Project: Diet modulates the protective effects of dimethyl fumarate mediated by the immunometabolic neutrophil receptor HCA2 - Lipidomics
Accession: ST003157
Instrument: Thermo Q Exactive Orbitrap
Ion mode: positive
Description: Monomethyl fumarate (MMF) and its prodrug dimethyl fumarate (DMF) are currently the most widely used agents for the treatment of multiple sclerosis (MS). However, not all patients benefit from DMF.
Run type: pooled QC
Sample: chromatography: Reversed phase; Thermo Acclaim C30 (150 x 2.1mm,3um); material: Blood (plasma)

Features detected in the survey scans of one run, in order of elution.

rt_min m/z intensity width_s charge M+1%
17.63 1029.502 3.9e5 16 1 69
17.63 907.544 3.6e5 7 - -
17.63 1441.120 3.4e5 7 - -
17.63 597.487 2.9e5 14 - -
17.63 1323.210 2.7e5 8 - -
17.63 843.701 2.6e5 14 - -
17.63 771.568 2.3e5 11 - -
17.63 1587.319 2.3e5 14 - -
17.63 789.621 2.2e5 74 - -
17.63 853.688 2.2e5 16 - -
17.63 842.694 1.8e5 23 - -
17.65 521.455 7.9e6 10 1 32
17.65 994.327 4.4e6 8 1 91
17.65 1377.205 3.4e6 8 1 93
17.65 411.345 3.1e6 10 1 30
17.65 1398.133 7.5e5 6 1 100
17.65 1298.140 6.6e5 15 1 71
17.65 783.571 5.5e5 16 - -
17.65 740.671 4.2e5 11 - -
17.65 904.713 2.8e5 13 - -
17.65 1404.221 2.1e5 8 - -
17.65 627.532 2.1e5 14 - -
17.69 628.372 2.4e6 9 1 42
17.69 731.556 2.3e6 12 1 52
17.69 906.716 6.4e5 9 - -
17.69 465.392 5.3e5 11 1 33
17.69 857.717 4.6e5 19 - -
17.69 908.789 3.9e5 16 - -
17.69 752.648 3.9e5 9 - -
17.69 911.672 3.6e5 9 - -
17.69 965.804 2.9e5 18 - -
17.73 1339.205 7.8e5 6 1 68
17.73 1272.123 5.6e5 17 - -
17.73 1328.208 4.3e5 7 - -
17.73 751.653 3.2e5 11 - -
17.76 638.643 1.3e6 9 1 48
17.76 660.625 1.2e6 11 1 45
17.76 631.562 7.5e5 13 1 39
17.76 1129.314 6.5e5 7 1 103
17.76 608.632 5.6e5 9 1 46
17.76 960.784 3.6e5 7 1 61
17.76 788.651 3.1e5 14 1 55
17.76 812.675 2.7e5 11 - -
17.76 630.614 2.3e5 7 1 34
17.76 817.628 2.1e5 8 1 67
17.76 591.570 1.9e5 11 - -
17.76 698.641 1.8e5 7 - -
17.78 1408.177 3.5e6 12 1 88
17.78 1434.194 1.3e6 8 1 105
17.78 605.547 1.2e6 13 1 35
17.78 549.487 5.5e5 8 1 38
17.78 620.633 2.9e5 8 1 54
17.78 1380.241 2.0e5 7 1 71
17.78 565.554 1.8e5 8 1 43
17.81 757.573 3.5e6 8 1 53
17.81 1460.210 2.4e6 8 1 101
17.81 764.675 1.0e6 11 1 49
17.81 778.664 6.2e5 8 1 38
17.81 523.472 6.1e5 12 1 36
17.81 777.671 4.3e5 11 - -
17.81 809.586 3.6e5 12 - -
17.81 1324.155 2.8e5 13 1 111
17.81 804.683 2.3e5 22 1 49
17.81 852.681 1.9e5 20 - -
17.81 719.618 1.8e5 11 - -
17.84 791.615 9.8e5 9 1 53
17.84 786.659 8.4e5 11 1 68
17.84 885.714 2.5e5 14 1 37
17.87 830.698 1.1e6 26 1 55
17.87 547.471 4.2e5 11 1 44
17.94 1391.238 1.8e6 7 1 91
17.94 1339.207 4.2e5 9 1 99
17.94 1365.223 3.7e5 13 1 73
17.94 683.595 2.8e5 11 - -
17.94 704.652 2.5e5 12 1 44
17.94 682.671 2.4e5 11 1 53
17.94 1738.474 2.2e5 7 1 142
17.94 964.741 2.2e5 11 1 60
17.94 969.695 2.1e5 14 1 55
17.96 650.645 6.7e6 10 1 47
17.96 1322.264 2.2e6 7 1 88
17.96 614.623 1.5e6 10 1 43
17.96 880.715 6.1e5 18 1 57
17.96 688.600 5.5e5 12 1 44
17.96 1417.254 2.4e5 10 1 109
17.96 709.694 2.3e5 8 - -
17.96 264.268 1.9e5 8 - -
17.96 740.614 1.8e5 10 - -
17.96 602.623 1.8e5 8 - -
17.99 735.569 2.8e5 18 - -
17.99 958.750 1.8e5 11 1 58
18.02 762.661 1.7e6 19 1 49
18.02 895.736 1.2e6 39 1 60
18.02 921.751 1.0e6 51 1 66
18.02 601.519 3.1e5 14 - -
18.02 575.503 2.7e5 22 1 46
18.04 767.616 1.7e6 30 1 54
18.04 1443.270 2.5e5 4 1 113
18.04 893.664 2.1e5 16 1 48
18.04 737.577 2.1e5 11 1 54
18.04 888.709 2.0e5 17 1 62
18.04 862.710 2.0e5 8 - -
18.07 788.677 4.3e6 9 1 52
18.07 793.632 4.2e6 9 1 53
18.07 917.721 1.4e6 22 1 62
18.07 891.704 9.7e5 12 1 61
18.07 912.766 8.9e5 22 1 63
18.07 699.596 7.8e5 9 1 46
18.07 657.580 6.7e5 11 1 44
18.07 599.504 4.7e5 11 1 48
18.07 809.608 4.4e5 9 - -
18.07 843.734 3.9e5 16 1 52
18.07 491.410 3.1e5 10 1 33
18.07 817.607 2.6e5 6 - -
18.07 771.650 2.1e5 9 1 48
18.09 721.578 7.6e5 11 1 46
18.09 886.751 6.0e5 13 1 61
18.09 837.655 3.3e5 10 1 43
18.12 711.569 1.0e6 18 1 53
18.15 703.585 2.6e6 9 1 46
18.15 698.630 1.7e6 10 1 44
18.15 846.695 6.9e5 21 1 54
18.15 481.425 3.9e5 9 1 33
18.15 719.559 2.4e5 9 1 43
18.17 817.633 2.5e6 10 1 58
18.17 812.677 2.0e6 10 1 62
18.17 872.710 1.2e6 21 1 56
18.17 729.601 1.0e6 12 1 44
18.17 724.646 7.4e5 12 1 47
18.17 833.608 3.3e5 10 1 62
18.17 507.441 2.0e5 10 1 29
18.21 1069.351 1.8e6 8 1 94
18.21 1068.350 1.7e6 8 - -
18.21 857.719 2.4e5 27 1 61
18.23 940.742 1.9e6 11 1 70
18.23 945.695 1.8e6 11 1 65
18.23 920.740 7.1e5 21 - -
18.23 843.648 3.7e5 14 1 50
18.23 838.692 3.5e5 17 1 56
18.23 961.669 3.2e5 11 1 69
18.23 1014.789 2.9e5 13 1 55
18.26 995.711 8.7e5 11 1 67
18.26 1203.337 7.4e5 9 1 100
18.26 888.765 6.8e5 16 - -
18.26 1202.336 5.7e5 9 - -
18.26 894.726 4.9e5 16 - -
18.26 919.680 3.4e5 13 1 64
18.26 1813.496 2.5e5 9 1 145
18.29 990.753 8.2e5 13 1 75
18.29 1045.726 4.5e5 9 1 66
18.29 1040.768 3.9e5 11 1 81
18.29 914.724 3.5e5 15 1 59
18.32 674.642 2.4e6 9 1 48
18.32 652.660 2.0e6 9 1 47
18.32 934.749 7.4e5 12 1 67
18.32 939.704 7.3e5 11 - -
18.32 634.649 3.8e5 9 1 58
18.32 622.649 3.1e5 9 1 45
18.32 806.739 1.8e5 9 1 67
18.36 846.730 4.4e5 9 1 62
18.36 1469.264 2.4e5 6 1 90
18.36 891.783 2.2e5 22 - -
18.36 862.749 1.9e5 16 1 64
18.36 633.522 1.7e5 9 - -
18.39 833.583 2.2e6 8 1 59
18.39 864.707 1.9e6 10 1 56
18.39 869.663 1.6e6 13 1 64
18.39 854.676 1.1e6 11 1 62
18.39 840.684 1.1e6 8 1 63
18.39 1612.232 9.8e5 7 1 118
18.39 853.681 5.0e5 13 - -
18.39 869.721 4.5e5 43 1 69
18.39 713.550 4.4e5 8 1 53
18.39 777.618 3.8e5 8 1 61
18.39 645.487 2.8e5 8 1 48
18.39 603.440 2.5e5 8 - -
18.39 856.748 2.3e5 16 - -
18.39 885.637 2.3e5 10 1 55
18.39 750.661 2.1e5 14 1 54
18.39 671.503 2.1e5 8 1 48
18.39 430.914 1.9e5 100 - -
18.39 763.603 1.7e5 11 1 55
18.41 941.805 2.7e5 15 1 72
18.41 755.616 2.0e5 17 1 53
18.46 1034.752 2.0e5 10 1 66
18.50 793.631 3.1e6 11 1 55
18.50 686.642 1.5e6 10 1 46
18.50 646.649 7.8e5 12 1 49
18.50 967.819 5.8e5 13 1 60
18.50 687.568 5.7e5 13 1 51
18.50 990.790 4.3e5 10 1 67
18.50 664.660 3.8e5 10 1 47
18.50 809.608 3.3e5 8 - -
18.50 908.734 3.2e5 8 1 61
18.50 1012.769 2.7e5 9 1 68
18.50 913.690 2.4e5 10 - -
18.50 369.351 2.0e5 41 - -
18.52 788.675 2.9e6 13 1 56
18.52 987.682 1.2e6 9 1 70
18.52 937.667 3.0e5 7 1 59
18.56 971.709 8.2e6 9 1 70
18.56 895.677 2.4e6 10 1 62
18.56 921.692 2.3e6 22 1 65
18.56 1021.724 1.5e6 7 - -
18.56 911.651 2.9e5 5 - -
18.58 890.721 4.1e6 12 1 55
18.58 1016.766 2.1e6 10 1 89
18.58 1667.320 8.3e5 8 - -
18.58 915.703 5.1e5 14 - -
18.62 893.717 1.4e6 8 - -
18.62 854.741 9.8e5 10 1 71
18.62 910.748 9.7e5 10 1 41
18.62 859.696 8.3e5 6 1 53
18.62 881.758 6.2e5 31 - -
18.62 911.533 4.1e5 9 - -
18.62 383.329 3.1e5 22 - -
18.66 733.572 8.1e6 13 1 51
18.66 759.587 5.7e6 12 1 63
18.66 1459.283 5.4e6 12 1 80
18.66 785.585 2.8e6 9 1 62
18.66 1454.195 2.2e6 12 1 74
18.66 753.669 2.1e6 12 - -
18.66 1428.183 2.0e6 12 1 107
18.66 767.688 1.9e6 19 1 36
18.66 914.779 1.8e6 13 1 52
18.66 1143.367 1.7e6 9 1 113
18.66 811.599 1.7e6 12 1 52
18.66 721.634 1.2e6 12 1 52
18.66 921.562 1.1e6 12 1 50
18.66 888.764 1.1e6 18 1 79
18.66 802.574 9.8e5 13 - -
18.66 897.750 9.5e5 18 - -
18.66 1480.205 8.9e5 12 1 103
18.66 989.548 8.4e5 12 1 64
18.66 853.573 8.1e5 12 - -
18.66 947.577 7.8e5 12 - -
18.66 918.811 7.2e5 14 1 48
18.66 1462.292 6.1e5 9 - -
18.66 1057.535 5.6e5 13 - -
18.66 1015.564 5.4e5 12 - -
18.66 1003.563 4.9e5 12 - -
18.66 1616.297 4.8e5 16 1 102
18.66 1540.266 4.6e5 12 - -
18.66 813.684 3.9e5 16 - -
18.66 857.757 3.2e5 18 - -
18.66 752.676 3.1e5 15 - -
18.66 353.047 2.8e5 9 - -
18.66 628.374 2.5e5 16 - -
18.69 840.705 7.6e6 9 1 58
18.69 916.737 6.1e6 17 1 57
18.69 493.424 5.3e6 12 1 43
18.69 549.486 4.0e6 9 - -
18.69 845.661 2.3e6 12 1 49
18.69 754.665 2.0e6 12 1 55
18.69 780.680 1.5e6 9 1 47
18.69 1541.274 1.0e6 12 - -
18.69 779.685 8.8e5 14 - -
18.69 775.557 5.8e5 14 - -
18.69 1280.349 5.7e5 8 - -
18.69 1354.202 5.4e5 15 1 90
18.69 892.792 5.0e5 13 - -
18.69 924.767 4.8e5 22 - -
18.69 960.762 4.5e5 15 1 61
18.69 883.768 3.1e5 15 - -
18.69 879.589 3.0e5 14 - -
18.69 702.862 2.5e5 60 - -
18.69 836.730 2.4e5 13 - -
18.69 648.891 2.3e5 100 - -
18.73 524.475 1.4e6 10 - -
18.73 465.392 8.1e5 11 - -
18.73 1592.297 7.9e5 15 - -
18.73 871.733 6.3e5 17 1 40
18.73 1566.282 5.1e5 16 1 109
18.73 923.763 4.8e5 32 - -
18.73 411.346 3.1e5 11 - -
18.73 619.600 2.8e5 21 - -
18.73 685.611 2.7e5 15 - -
18.73 861.636 2.5e5 18 - -
18.77 1490.254 4.8e6 11 1 93
18.77 898.754 5.0e5 22 1 54
18.77 1618.312 3.5e5 10 - -
18.77 1486.301 3.3e5 8 - -
18.80 547.470 6.4e6 10 1 39
18.80 519.440 5.6e6 20 1 35
18.80 785.605 2.7e6 7 1 68
18.80 1516.270 2.5e6 7 1 105
18.80 1642.314 8.8e5 8 1 109
18.80 577.518 6.6e5 12 1 59
18.80 884.732 6.2e5 10 - -
18.80 1692.332 5.5e5 7 1 108
18.80 1668.329 5.5e5 20 1 87
18.80 597.486 4.3e5 21 1 54
18.80 551.502 4.1e5 9 1 45
18.80 889.687 4.0e5 7 - -
18.80 863.673 3.7e5 10 - -
18.80 747.650 3.4e5 7 - -
18.80 430.912 2.8e5 60 - -
18.80 1381.225 2.6e5 10 - -
18.80 908.788 2.5e5 7 - -
18.80 973.592 2.2e5 7 - -
18.80 1511.315 2.1e5 7 - -
18.83 814.689 2.0e6 10 1 63
18.83 1694.345 1.2e6 7 1 94
18.83 819.645 1.1e6 12 1 56
18.83 601.517 1.0e6 10 1 45
18.83 636.663 9.1e5 9 1 39
18.83 1542.284 7.8e5 13 1 125
18.83 1034.790 6.4e5 9 1 76
18.83 1744.364 6.4e5 9 - -
18.83 647.501 5.3e5 9 1 41
18.83 806.694 5.2e5 9 1 38
18.83 1962.528 4.3e5 5 - -
18.83 805.701 4.0e5 9 - -
18.83 1718.350 3.6e5 7 1 120
18.83 862.746 2.4e5 13 - -
18.83 658.645 2.1e5 9 - -
18.83 1966.531 2.0e5 5 - -
18.83 1131.872 1.7e5 7 - -
18.86 795.645 8.2e6 13 1 54
18.86 1013.697 2.3e6 10 1 70
18.86 963.681 2.0e6 13 1 66
18.86 633.578 9.2e5 9 1 44
18.86 575.502 8.5e5 22 1 49
18.86 491.408 6.8e5 10 1 35
18.86 984.775 6.4e5 10 1 61
18.86 1020.796 6.2e5 10 1 59
18.86 811.621 6.0e5 9 1 54
18.86 659.593 5.7e5 13 1 51
18.86 1873.431 2.9e5 7 - -
18.86 1923.446 2.7e5 7 - -
18.86 983.780 2.6e5 14 - -
18.86 593.585 2.6e5 9 - -
18.86 905.740 2.0e5 26 - -
18.86 654.637 1.8e5 9 - -
18.86 832.711 1.8e5 17 - -
18.86 789.617 1.8e5 30 - -
18.86 773.664 1.7e5 11 - -
18.89 1042.784 2.9e5 7 1 66
18.89 685.551 2.6e5 28 - -
18.89 686.553 1.9e5 13 - -
18.93 1568.302 8.4e5 10 1 119
18.93 1156.885 1.9e5 22 - -
18.95 837.635 3.9e6 10 1 51
18.95 599.502 3.8e6 10 1 42
18.95 799.680 2.7e6 10 1 52
18.95 1620.334 2.1e6 10 1 117
18.95 858.727 1.1e6 19 1 50
18.95 890.779 8.0e5 51 - -
18.95 845.741 7.9e5 10 1 39
18.95 895.741 7.8e5 31 - -
18.95 857.732 6.6e5 10 - -
18.95 1746.375 6.6e5 15 1 104
18.95 889.649 5.3e5 10 1 51
18.95 1594.318 5.2e5 8 1 94
18.95 1796.393 3.1e5 12 1 139
18.95 1671.351 2.9e5 13 - -
18.95 660.664 2.6e5 17 1 50
18.95 635.536 2.1e5 10 - -
18.95 1093.612 1.8e5 8 - -
18.95 1026.627 1.8e5 8 - -
18.99 1697.363 4.6e5 17 - -
18.99 700.657 3.4e5 10 1 37
18.99 816.644 3.2e5 8 - -
19.03 711.568 6.6e5 10 1 62
19.03 936.764 6.6e5 16 1 68
19.03 941.720 5.0e5 10 - -
19.06 1351.371 1.8e6 10 1 100
19.06 1350.370 1.3e6 10 - -
19.06 1216.385 8.7e5 10 1 115
19.09 866.722 5.1e6 26 1 62
19.09 871.677 3.5e6 24 1 53
19.09 1772.395 6.0e5 10 1 122
19.09 481.424 4.1e5 10 - -
19.09 1722.377 4.0e5 10 - -
19.09 535.471 3.5e5 10 - -
19.09 860.733 3.1e5 28 1 51
19.09 865.687 3.1e5 13 - -
19.09 2036.545 3.0e5 10 1 95
19.09 887.650 2.9e5 26 1 73
19.09 1106.869 2.6e5 16 1 55
19.09 904.737 2.5e5 31 - -
19.09 859.677 2.1e5 21 1 59
19.09 838.747 1.7e5 26 - -
19.11 989.696 5.3e6 13 1 72
19.11 840.706 4.9e6 11 1 57
19.11 726.659 3.2e6 10 1 46
19.11 845.661 3.1e6 11 1 59
19.11 731.614 2.8e6 13 1 51
19.11 752.675 2.3e6 13 1 48
19.11 757.630 1.9e6 10 1 49
19.11 1010.790 1.7e6 11 1 65
19.11 1874.441 1.3e6 14 1 120
19.11 997.800 1.2e6 13 - -
19.11 960.775 1.0e6 19 - -
19.11 623.502 9.8e5 13 - -
19.11 1924.459 9.3e5 7 1 142
19.11 1009.794 8.1e5 13 - -
19.11 930.752 6.7e5 15 1 53
19.11 509.455 6.4e5 10 1 34
19.11 1877.451 5.8e5 9 - -
